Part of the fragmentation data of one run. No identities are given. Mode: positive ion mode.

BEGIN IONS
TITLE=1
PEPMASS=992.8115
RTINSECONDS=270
169.1322 100
183.1478 69
197.1268 68
204.0867 50
205.1164 44
211.1435 48
226.1185 96
230.1122 43
252.1070 48
280.1631 75
282.1816 47
298.1770 75
300.1676 48
396.2200 45
426.2301 97
448.2301 52
495.2907 49
572.8325 45
608.3804 47
729.3997 53
862.4766 74
933.5090 46
END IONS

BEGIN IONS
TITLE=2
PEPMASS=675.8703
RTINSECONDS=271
120.0803 4
136.0755 8
183.1486 6
199.1799 16
211.1436 4
217.1334 18
219.1486 3
227.1751 12
233.1286 5
245.1283 29
246.1307 4
261.1227 6
279.1335 100
280.1368 16
316.2015 4
344.1967 17
408.1898 6
473.2381 18
474.2428 4
507.2588 3
570.2892 6
636.3005 5
END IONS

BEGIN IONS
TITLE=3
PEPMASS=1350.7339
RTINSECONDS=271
245.1281 12
279.1335 51
280.1362 10
344.1962 18
473.2390 43
474.2413 10
489.2696 24
618.3117 18
636.3019 11
683.3758 21
684.3793 8
699.4077 9
733.4265 25
734.4300 10
862.4699 50
863.4740 25
864.4757 8
961.5016 23
962.5063 11
1072.6071 41
1073.6084 23
1350.7316 100
END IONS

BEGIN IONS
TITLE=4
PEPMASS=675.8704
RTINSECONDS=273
136.0753 9
183.1482 5
199.1804 15
211.1441 5
217.1333 20
227.1754 11
233.1283 4
245.1277 27
246.1314 6
261.1223 6
279.1333 100
280.1365 16
316.2012 4
324.2296 4
344.1969 19
345.2014 4
408.1909 7
473.2387 21
474.2422 5
507.2599 4
570.2939 6
636.3006 5
END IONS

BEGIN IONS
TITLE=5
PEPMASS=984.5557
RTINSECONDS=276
136.0752 5
215.1388 100
216.1411 13
217.1440 3
226.1190 4
378.2018 16
379.2045 6
417.2343 7
417.7354 5
438.2450 13
439.2480 4
464.2231 5
473.7732 4
474.2829 3
530.8239 3
577.3065 4
634.3702 3
740.3661 5
772.4337 5
772.9359 3
833.4547 4
946.5472 5
END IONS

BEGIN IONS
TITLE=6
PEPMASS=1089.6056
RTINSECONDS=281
183.1486 21
187.1071 100
211.1435 24
226.1162 15
282.1809 20
297.1563 11
298.1390 9
315.1650 10
326.1698 12
382.2410 9
410.2383 49
411.2478 18
439.2555 14
453.2447 13
523.3231 11
566.3274 10
578.3030 9
596.3403 43
597.3417 12
975.5623 10
1016.5421 14
1017.5447 15
END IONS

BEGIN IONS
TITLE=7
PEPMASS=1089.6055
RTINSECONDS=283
183.1474 24
187.1070 100
188.1098 22
211.1427 41
215.1372 15
226.1183 40
229.1191 12
282.1802 35
297.1566 12
326.1754 18
340.1601 18
354.1815 13
410.2385 63
411.2499 18
439.2618 16
453.2453 22
566.3241 14
596.3383 41
597.3442 21
735.3948 12
1016.5474 18
1017.5437 16
END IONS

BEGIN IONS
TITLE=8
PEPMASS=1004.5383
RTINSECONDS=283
169.1325 6
183.1479 10
198.1233 8
211.1452 11
215.1388 22
226.1182 53
227.1178 7
243.1081 7
261.1202 8
323.1702 6
341.1458 12
344.1961 8
345.1756 15
358.1714 100
359.1732 16
376.1879 8
436.2539 10
471.2559 9
473.2373 8
733.4245 8
862.4716 7
935.4637 7
END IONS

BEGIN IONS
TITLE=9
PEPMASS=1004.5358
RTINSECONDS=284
183.1487 16
198.1230 10
211.1438 14
215.1382 18
226.1189 50
227.1207 8
245.1275 9
261.1197 12
282.1820 6
323.1701 7
341.1452 10
345.1766 11
354.1726 6
358.1704 100
359.1729 17
436.2543 12
471.2547 9
473.2418 8
511.2870 8
578.2942 7
624.3671 7
935.4574 9
END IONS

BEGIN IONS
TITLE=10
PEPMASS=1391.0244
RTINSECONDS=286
198.1225 4
215.1385 100
216.1408 13
226.1174 7
233.1257 4
261.1229 5
323.1700 5
354.1766 4
367.2310 4
378.2014 32
379.2054 10
438.2334 17
439.2360 3
440.2450 3
453.2441 3
464.2270 4
578.3115 3
594.2921 3
691.3439 3
740.3707 5
741.3737 4
954.5041 5
END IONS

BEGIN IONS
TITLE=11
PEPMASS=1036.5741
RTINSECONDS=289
183.1495 8
198.1246 13
211.1435 12
226.1185 100
227.1208 12
323.1688 9
327.1659 17
339.1967 9
358.1816 8
408.2571 9
436.2533 32
438.2420 7
440.2503 12
441.2365 8
458.2581 77
459.2640 22
488.2092 9
601.2907 8
614.2967 12
668.3961 8
713.3611 12
893.5062 12
END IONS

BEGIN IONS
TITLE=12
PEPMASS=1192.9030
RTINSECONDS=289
183.1484 5
198.1227 5
211.1440 7
215.1376 9
226.1172 32
227.1171 6
323.1720 21
324.1744 5
339.2000 6
341.1788 9
436.2536 7
438.2337 100
439.2368 24
440.2436 9
488.2098 7
511.2829 7
601.2975 6
602.2999 5
614.2884 5
624.3713 7
713.3622 5
759.9200 6
END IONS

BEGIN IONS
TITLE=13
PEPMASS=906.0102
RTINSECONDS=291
169.1306 8
183.1479 23
198.1226 8
211.1436 17
226.1174 24
229.1169 12
229.1537 100
230.1572 12
245.1270 6
318.1443 6
326.1703 13
340.1600 23
342.2355 13
410.2402 6
437.2129 6
439.2523 10
453.2440 13
465.2159 8
566.3267 11
567.3302 5
578.2992 9
794.4792 7
END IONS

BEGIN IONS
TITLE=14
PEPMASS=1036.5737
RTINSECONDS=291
169.0952 11
169.1346 12
183.1474 23
198.1232 17
199.1422 15
211.1443 16
226.1176 100
227.1116 11
268.1640 19
323.1684 21
327.1642 17
340.1583 17
367.2317 19
410.2341 14
436.2556 18
438.2361 57
439.2347 17
453.2447 16
458.2597 16
459.2659 11
566.3265 16
624.3641 11
END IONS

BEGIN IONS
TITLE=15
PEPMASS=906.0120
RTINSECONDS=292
136.0757 7
169.1326 8
183.1475 20
199.1407 6
211.1430 19
226.1170 35
226.1519 7
227.1039 7
227.1754 6
229.1180 7
229.1536 100
230.1567 15
245.1269 6
326.1719 11
340.1622 19
342.2369 9
425.2457 6
439.2549 9
453.2454 18
465.2141 7
566.3270 13
578.2995 10
END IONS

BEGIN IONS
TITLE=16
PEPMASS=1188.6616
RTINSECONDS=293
183.1490 6
198.1234 5
211.1443 5
226.1180 30
227.1031 6
323.1696 18
324.1736 5
339.2009 5
341.1815 8
358.1765 5
436.2542 12
438.2341 100
439.2365 23
440.2416 6
511.2873 8
601.2985 6
614.2960 5
624.3717 10
713.3606 6
1059.6156 5
1060.6228 6
1083.9305 5
END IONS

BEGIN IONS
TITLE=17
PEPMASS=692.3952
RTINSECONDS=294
110.0725 17
120.0785 18
136.0768 17
183.1488 21
197.1306 10
198.1215 12
199.1080 11
211.1461 22
225.1959 11
226.1184 62
226.1563 14
229.1534 100
230.1578 14
245.1280 13
263.1028 12
263.1387 34
279.1345 30
311.2076 9
339.2038 25
344.1921 9
473.2392 12
601.2952 11
END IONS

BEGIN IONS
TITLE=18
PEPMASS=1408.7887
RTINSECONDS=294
211.1425 7
226.1176 16
227.1163 4
268.1671 3
295.1736 4
309.1545 4
323.1711 18
327.1698 3
341.1786 8
367.2331 3
410.2423 6
436.2499 8
437.2561 4
438.2336 100
439.2376 28
440.2421 7
511.2869 7
555.3104 4
624.3708 7
1059.6239 3
1408.7782 4
END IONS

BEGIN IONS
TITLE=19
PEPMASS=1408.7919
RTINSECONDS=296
183.1478 9
211.1427 6
215.1392 7
226.1191 28
227.1131 5
309.1512 5
323.1739 12
327.1648 4
341.1795 10
367.2314 7
408.2657 4
410.2397 7
436.2522 6
437.2657 6
438.2342 100
439.2381 18
440.2379 5
511.2856 7
551.3177 4
624.3665 11
625.3773 5
1059.6061 7
END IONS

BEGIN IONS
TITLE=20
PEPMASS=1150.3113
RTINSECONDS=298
169.0955 31
183.1472 40
198.1235 19
211.1429 34
226.1178 100
227.1750 22
263.1385 44
268.1655 62
282.1794 26
340.1607 41
367.2325 45
410.2393 47
438.2335 26
453.2436 39
473.2375 20
480.3171 26
566.3295 42
733.4282 24
776.4646 25
862.4703 22
889.5515 26
1072.6058 23
END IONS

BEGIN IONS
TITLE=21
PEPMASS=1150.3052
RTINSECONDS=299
169.0953 30
169.1322 23
183.1478 30
197.1290 17
198.1240 21
211.1425 46
226.1176 100
263.1387 35
268.1640 44
340.1612 40
367.2336 24
410.2373 54
436.2571 19
438.2327 36
453.2417 25
480.3185 21
566.3306 33
621.8557 17
776.4660 21
862.4670 18
889.5506 21
1072.6091 22
END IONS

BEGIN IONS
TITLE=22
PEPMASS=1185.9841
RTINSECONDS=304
169.1348 12
183.1478 24
198.1250 11
211.1440 18
226.1172 68
226.1514 13
227.1180 13
286.1411 15
323.1708 25
327.1657 23
354.1735 15
358.1782 13
367.2318 11
376.1905 30
436.2468 18
438.2350 100
439.2391 30
440.2530 12
511.2879 22
601.2901 12
624.3679 16
1185.9828 19
END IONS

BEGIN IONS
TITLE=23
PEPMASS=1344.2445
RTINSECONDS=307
211.1436 4
226.1179 14
227.1045 5
268.1283 7
286.1405 4
323.1698 16
341.1800 6
371.2270 3
381.2127 7
399.2203 4
436.2559 7
438.2344 100
439.2370 21
440.2419 7
511.2855 6
551.3190 4
624.3682 7
1059.6157 6
1060.6132 4
1061.6088 3
1292.7122 3
1293.3768 3
END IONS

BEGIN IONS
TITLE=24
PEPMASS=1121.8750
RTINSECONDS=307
169.0955 41
183.1489 38
211.1439 45
226.1175 100
268.1633 49
340.1648 79
367.2343 47
410.2364 60
425.2509 29
438.2328 33
453.2468 55
473.2384 28
480.3155 31
566.3303 60
592.3051 49
592.7997 31
690.8632 28
776.4618 37
863.4739 30
889.5464 43
958.4985 29
1072.6097 35
END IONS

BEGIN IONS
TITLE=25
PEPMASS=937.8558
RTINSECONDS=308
120.0802 10
183.1480 15
187.1069 100
188.1110 8
199.1796 8
211.1434 15
226.1176 16
227.1750 10
245.1285 8
282.1812 13
297.1546 7
318.1433 12
340.1602 21
344.1950 8
410.2391 26
437.2188 8
453.2428 20
473.2382 12
523.3229 8
566.3284 21
596.3383 11
733.4280 7
END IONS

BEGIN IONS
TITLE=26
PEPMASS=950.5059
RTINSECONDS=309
136.0749 44
183.1481 28
187.1065 73
199.1795 100
211.1426 21
217.1329 46
226.1192 21
227.1754 100
233.1281 20
245.1285 75
261.1248 19
344.1977 48
390.2379 26
473.2391 36
820.4273 23
820.7554 37
821.0894 26
874.7716 22
875.1104 38
875.4464 23
888.9539 22
889.4537 18
END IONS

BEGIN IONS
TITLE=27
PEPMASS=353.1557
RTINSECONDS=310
111.0578 6
137.0945 4
143.9887 4
179.0000 5
183.0477 6
196.0497 6
205.0315 4
212.9472 5
219.0915 5
259.9190 4
266.9748 8
311.1312 5
353.1569 100
END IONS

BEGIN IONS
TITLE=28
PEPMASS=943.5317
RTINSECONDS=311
115.0878 10
183.1496 15
187.1069 100
198.1248 12
199.1800 17
211.1441 22
217.1312 12
226.1179 34
227.1747 27
245.1253 13
282.1783 13
318.1455 13
323.1698 11
340.1640 16
344.2034 9
354.1805 13
410.2371 26
437.2164 10
453.2498 12
473.2361 16
566.3277 18
596.3357 9
END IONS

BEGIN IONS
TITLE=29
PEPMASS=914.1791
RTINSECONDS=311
116.0708 20
183.1469 48
198.1225 25
199.1788 27
211.1423 46
217.1334 51
226.1169 100
227.1019 28
227.1723 27
233.1304 17
245.1329 19
282.1826 18
318.1406 28
340.1647 29
367.2330 17
410.2350 29
453.2423 40
473.2378 19
525.2995 24
566.3265 19
776.4600 20
862.4681 18
END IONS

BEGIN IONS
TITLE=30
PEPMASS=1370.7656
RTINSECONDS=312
198.1215 16
200.1039 15
211.1469 19
226.1185 59
227.1768 19
228.1288 16
244.1355 20
282.1791 30
299.2080 20
340.1632 15
410.2386 85
436.2597 29
438.2309 54
523.3248 15
525.3024 100
526.3088 30
527.3074 16
578.3052 15
638.3833 16
862.4658 19
1072.6052 20
1074.6576 17
END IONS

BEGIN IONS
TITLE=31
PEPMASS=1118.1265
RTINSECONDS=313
169.0953 31
183.1492 66
199.1797 25
211.1439 34
226.1197 100
244.1636 29
268.1660 62
340.1635 39
367.2363 56
410.2388 47
453.2441 36
453.2724 28
473.2383 46
566.3301 35
572.3298 25
578.3004 29
584.3024 28
584.8135 26
621.8608 30
671.3945 28
733.4304 35
1072.5961 26
END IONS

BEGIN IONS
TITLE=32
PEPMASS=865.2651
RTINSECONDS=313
84.0501 15
130.0627 15
169.1342 17
183.1471 17
198.1290 15
211.1433 34
217.1455 15
226.1179 100
226.1548 19
227.1056 29
245.1319 18
261.1236 20
263.1404 17
318.1395 16
340.1648 16
354.1783 21
552.3171 16
566.3279 24
622.3752 18
663.4021 17
712.9332 15
812.4445 22
END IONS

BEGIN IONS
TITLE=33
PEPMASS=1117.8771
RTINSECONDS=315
183.1509 27
199.1820 17
211.1443 17
226.1180 100
227.1162 17
227.1743 29
268.1653 31
318.1426 25
323.1745 18
340.1589 60
410.2413 36
453.2413 49
473.2402 17
566.3266 36
621.8574 30
663.3817 18
678.3917 19
683.3685 18
733.4275 17
776.4584 18
924.4454 21
942.4979 18
END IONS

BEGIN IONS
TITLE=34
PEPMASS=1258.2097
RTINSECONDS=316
183.1465 22
211.1424 39
226.1160 24
282.1788 11
300.1917 100
301.1969 23
340.1606 27
341.1653 15
413.2739 25
425.2475 9
453.2419 16
473.2449 16
549.3120 9
566.3240 35
567.3300 11
788.4350 13
865.5237 13
866.5154 11
1051.5627 11
1052.0598 10
1053.0632 13
1072.6021 13
END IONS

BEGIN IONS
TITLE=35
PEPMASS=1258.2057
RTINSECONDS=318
183.1496 18
203.1397 10
211.1434 38
226.1180 40
300.1895 100
301.1897 17
312.1712 10
323.1723 9
324.2207 9
340.1597 34
413.2761 17
436.2598 10
438.2352 11
453.2436 21
473.2426 9
566.3255 27
578.2920 12
733.4279 9
863.4862 10
865.5147 13
866.5110 14
1072.6211 12
END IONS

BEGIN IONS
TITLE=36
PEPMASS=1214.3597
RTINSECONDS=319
183.1469 27
197.1249 19
199.1817 12
211.1451 28
217.1327 12
226.1190 75
227.1783 11
268.1627 23
341.1842 100
342.1827 11
367.2391 19
410.2367 23
453.2476 20
473.2440 13
523.3193 11
566.3221 12
567.3299 11
776.4794 14
862.4719 11
889.5590 11
1016.6250 11
1072.6338 11
END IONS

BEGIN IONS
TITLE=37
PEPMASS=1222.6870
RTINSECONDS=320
226.1179 15
227.1737 8
229.1541 100
230.1570 12
312.1660 8
340.1609 31
342.2386 20
425.2505 8
453.2451 28
473.2424 11
566.3282 26
567.3296 7
683.3825 7
733.4316 11
794.4770 9
862.4739 10
863.4740 7
1051.5663 10
1052.0709 9
1072.6075 15
1073.6077 7
1108.6154 9
END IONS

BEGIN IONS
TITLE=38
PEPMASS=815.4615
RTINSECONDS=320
136.0768 8
183.1479 6
199.1799 14
217.1329 9
226.1179 19
227.1758 10
229.1552 100
230.1560 14
245.1269 13
312.1657 9
318.1455 9
340.1625 30
344.1949 12
425.2548 12
453.2483 18
454.2505 8
465.2143 7
473.2368 11
566.3261 16
578.2965 9
683.3723 8
794.4828 6
END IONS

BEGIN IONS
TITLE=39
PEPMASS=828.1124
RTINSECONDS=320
86.0977 18
136.0761 39
199.1801 100
200.1833 13
217.1328 48
226.1174 12
227.1752 52
228.1816 10
229.1541 46
245.1269 41
261.1249 16
344.1977 17
390.2364 15
473.2404 10
698.0289 18
698.3701 23
752.3846 11
752.7173 19
753.0573 20
753.7235 11
810.4288 17
810.9175 12
END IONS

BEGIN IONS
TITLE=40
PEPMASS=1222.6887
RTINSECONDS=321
211.1429 7
226.1179 16
227.1758 9
229.1542 100
230.1583 14
340.1618 22
342.2374 20
344.1957 8
425.2484 8
453.2463 26
454.2488 8
473.2380 10
566.3285 25
733.4250 9
794.4729 12
862.4725 10
863.4758 7
1051.5778 9
1052.0627 11
1052.5779 8
1072.6075 13
1073.6111 9
END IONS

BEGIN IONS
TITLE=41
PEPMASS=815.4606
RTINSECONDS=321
183.1479 9
199.1802 12
226.1196 21
227.1759 12
229.1543 100
230.1563 16
233.1282 6
245.1294 12
295.1404 6
312.1649 7
318.1434 13
340.1600 33
341.1626 6
344.1961 6
425.2496 11
437.2188 8
453.2465 23
454.2459 7
465.2117 8
473.2398 16
566.3294 16
578.2958 7
END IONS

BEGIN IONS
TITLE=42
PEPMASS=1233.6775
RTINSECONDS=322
199.1808 13
226.1204 12
227.1762 37
229.1543 100
230.1562 13
245.1266 22
340.1599 21
342.2387 32
344.2014 12
390.2369 9
453.2496 20
473.2388 17
566.3317 26
567.3408 11
683.3731 10
794.4771 13
1039.0723 15
1072.6089 14
1119.6029 12
1120.1150 12
1121.1124 10
1233.6797 38
END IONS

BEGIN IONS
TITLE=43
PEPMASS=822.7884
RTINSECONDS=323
120.0782 11
136.0747 15
198.1242 13
199.1840 26
217.1269 15
226.1181 31
227.1755 44
229.1542 100
230.1580 17
233.1272 12
245.1279 19
261.1182 13
340.1605 23
342.2401 11
344.2002 17
453.2431 15
473.2424 20
570.2871 13
636.2944 15
683.3678 17
816.4637 24
817.4567 11
END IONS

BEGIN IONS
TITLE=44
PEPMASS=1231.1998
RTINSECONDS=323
136.0756 16
217.1321 13
226.1160 29
227.1755 20
229.1546 100
245.1266 19
312.1618 12
340.1623 29
342.2369 21
344.1876 12
390.2409 20
453.2480 21
473.2359 18
507.2504 13
566.3224 32
578.2953 18
862.4715 17
863.4747 13
1038.5570 12
1039.0455 19
1051.5648 20
1063.0715 14
END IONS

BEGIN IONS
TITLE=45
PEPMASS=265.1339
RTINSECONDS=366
128.9878 2
129.9843 2
139.0774 2
147.0314 2
149.0492 2
154.9317 3
162.9661 2
163.0299 2
169.0480 2
196.1114 2
202.0430 2
211.0995 14
212.1026 3
229.1082 10
230.1161 3
247.1206 52
247.2722 3
248.1252 9
252.1436 2
253.0945 2
255.9036 2
265.1307 100
END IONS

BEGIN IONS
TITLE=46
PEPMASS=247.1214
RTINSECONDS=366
127.1043 10
133.0646 7
134.9723 7
175.0455 7
176.1312 8
179.0026 6
181.0558 7
211.0974 11
212.1009 8
229.1073 6
230.1132 10
247.1223 100
END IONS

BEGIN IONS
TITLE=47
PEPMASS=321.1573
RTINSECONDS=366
79.0518 8
131.0005 25
132.0049 6
134.9963 8
149.0139 39
153.0079 7
167.0213 30
211.0987 37
213.0950 6
227.8929 10
229.1092 28
230.1138 6
247.1188 55
248.1244 16
252.0902 6
265.1325 100
265.1956 7
283.1436 23
303.1440 14
304.1505 8
319.1577 9
321.1609 15
END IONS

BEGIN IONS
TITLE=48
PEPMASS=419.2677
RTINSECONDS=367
211.1008 15
229.1108 14
247.1220 54
248.1243 6
265.1320 100
266.1352 12
283.1436 14
END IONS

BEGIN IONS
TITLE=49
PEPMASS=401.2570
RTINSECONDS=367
211.1009 13
229.1111 19
247.1227 58
249.1528 7
265.1326 100
266.1331 11
283.1441 9
END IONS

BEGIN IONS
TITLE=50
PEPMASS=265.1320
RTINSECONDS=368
175.0677 3
179.0226 3
187.0275 2
211.1019 22
212.1084 2
215.0902 3
229.1118 26
230.1144 3
231.1203 3
247.1227 71
247.1671 4
247.1909 4
248.1174 5
249.1281 2
265.1314 100
END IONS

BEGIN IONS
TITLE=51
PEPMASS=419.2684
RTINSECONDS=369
211.1011 13
229.1094 13
247.1211 62
265.1318 100
266.1339 8
283.1438 8
419.2671 3
END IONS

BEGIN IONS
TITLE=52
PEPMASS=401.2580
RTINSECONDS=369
97.0291 6
103.0524 5
133.0300 4
165.0495 4
171.0223 4
211.0999 19
217.1084 4
229.0720 5
229.1098 36
230.1150 5
247.0823 5
247.1208 46
248.1229 6
254.0564 4
255.0902 4
265.1321 100
266.1333 10
267.1452 6
278.9244 5
283.1421 14
284.1512 5
291.1653 4
END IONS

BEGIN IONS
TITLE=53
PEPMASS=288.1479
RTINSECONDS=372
118.9957 6
131.0007 8
139.0224 5
146.0903 6
167.0276 5
180.0593 5
181.0499 7
189.0218 5
197.0822 6
211.1010 34
211.1556 7
212.0690 5
213.0010 6
215.0918 5
229.1091 15
230.9805 8
247.1187 62
248.1251 17
255.0962 5
265.1313 100
266.1358 9
283.1373 13
END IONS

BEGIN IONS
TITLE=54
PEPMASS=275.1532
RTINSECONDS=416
95.0835 2
97.0989 1
106.0669 1
110.9773 3
146.9988 3
165.0475 1
170.0637 2
171.0293 1
201.0476 2
205.0734 1
209.2203 2
215.1397 1
223.1506 1
229.1084 2
235.1487 1
239.1293 13
240.1361 4
247.0808 2
257.1431 28
258.1446 7
259.1589 1
275.1528 100
END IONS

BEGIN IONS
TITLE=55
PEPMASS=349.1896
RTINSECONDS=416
112.9922 6
116.9634 5
120.9598 7
148.9535 6
149.0147 16
167.0230 8
184.1750 5
201.1875 7
237.1053 5
239.1255 9
255.0374 5
257.1420 23
275.1516 100
276.1678 10
277.1883 6
278.1959 5
293.1668 30
294.1692 6
309.1427 6
311.1826 8
316.1284 5
END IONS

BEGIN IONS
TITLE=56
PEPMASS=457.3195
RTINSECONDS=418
239.1311 17
257.1420 26
258.1456 3
275.1523 100
276.1565 16
277.1846 5
293.1629 41
294.1673 6
311.1732 5
END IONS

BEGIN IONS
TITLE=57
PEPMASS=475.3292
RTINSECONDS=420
239.1333 16
257.1434 28
258.1448 4
275.1530 100
276.1574 18
293.1621 40
294.1655 7
311.1743 7
END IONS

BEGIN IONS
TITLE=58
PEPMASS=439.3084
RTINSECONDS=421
174.0736 4
239.1327 15
257.1407 19
258.1444 5
275.1526 100
275.2936 4
276.1546 9
293.1628 45
294.1698 10
295.1706 3
316.1773 5
357.1924 4
END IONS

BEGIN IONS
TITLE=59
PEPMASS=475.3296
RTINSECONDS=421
239.1308 15
257.1441 15
258.1451 3
275.1526 100
276.1547 9
293.1614 45
294.1659 7
311.1776 7
END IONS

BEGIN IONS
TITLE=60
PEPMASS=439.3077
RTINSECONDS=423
201.1855 5
239.1342 12
257.1428 25
275.1526 100
275.2052 3
276.1585 10
293.1655 30
294.1633 4
298.1664 4
306.2698 3
311.1728 12
END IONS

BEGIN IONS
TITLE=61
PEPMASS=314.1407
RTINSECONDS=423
105.0335 7
112.9590 4
128.9522 4
142.9844 4
165.0328 6
183.0826 6
189.0056 6
207.0917 5
217.8206 5
239.1329 17
245.1528 7
249.0585 6
257.1448 22
258.1548 5
269.0932 6
275.1539 100
276.1539 8
292.1338 5
293.1686 39
297.1586 10
309.1384 6
311.1904 6
END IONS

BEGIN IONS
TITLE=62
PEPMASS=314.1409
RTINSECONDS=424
111.0120 6
149.0595 9
150.0889 6
153.0182 6
169.0950 5
178.0610 6
205.0685 7
239.1299 31
247.0911 7
255.1122 7
257.1439 26
266.0796 6
271.0980 8
275.1515 100
276.1557 23
277.1417 6
291.1289 10
293.1610 39
295.1726 6
308.1476 6
309.1354 9
311.1761 6
END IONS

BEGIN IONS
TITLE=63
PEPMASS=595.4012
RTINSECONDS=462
317.1780 67
318.1827 11
335.1886 100
336.1909 14
337.1961 4
END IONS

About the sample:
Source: Homo sapiens
MS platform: maXis
Clinical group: healthy
Material: breast milk
Extract: methanol-water (4:1)
Method: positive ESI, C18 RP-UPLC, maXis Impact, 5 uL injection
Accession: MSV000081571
